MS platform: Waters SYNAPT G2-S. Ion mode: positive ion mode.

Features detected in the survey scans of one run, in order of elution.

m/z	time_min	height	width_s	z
733.542	10.79	6.7e2	9	-
207.125	10.79	6.4e2	20	-
223.988	10.79	5.2e2	8	-
908.719	10.80	8.2e2	26	-
207.160	10.80	7.3e2	12	-
803.636	10.80	6.8e2	15	-
912.742	10.80	6.3e2	10	-
655.931	10.80	5.7e2	14	-
241.203	10.80	5.4e2	10	-
940.829	10.80	5.3e2	14	-
170.096	10.82	2.5e3	220	-
166.993	10.82	1.2e3	105	-
148.962	10.82	9.8e2	53	-
825.624	10.82	9.3e2	95	-
139.050	10.82	8.4e2	50	-
274.176	10.82	6.4e2	20	-
655.881	10.82	6.1e2	10	-
547.471	10.82	6.0e2	22	-
113.107	10.82	5.5e2	13	-
138.980	10.84	1.4e3	123	-
659.983	10.84	8.5e2	18	-
339.288	10.84	7.0e2	30	-
817.714	10.86	6.0e2	23	-
169.984	10.87	1.1e3	100	-
193.127	10.87	7.6e2	42	-
168.988	10.87	7.3e2	40	-
194.117	10.87	6.5e2	40	-
457.349	10.90	3.1e3	6	-
103.956	10.90	2.9e3	220	-
501.376	10.90	1.3e3	6	-
142.097	10.90	1.3e3	216	-
628.397	10.90	1.0e3	62	-
427.338	10.90	8.7e2	16	-
385.271	10.92	1.7e3	6	-
429.297	10.92	1.4e3	7	-
100.510	10.92	1.4e3	66	-
145.981	10.92	1.1e3	106	-
706.485	10.92	7.9e2	17	-
234.171	10.92	7.4e2	22	-
114.958	10.92	5.9e2	38	-
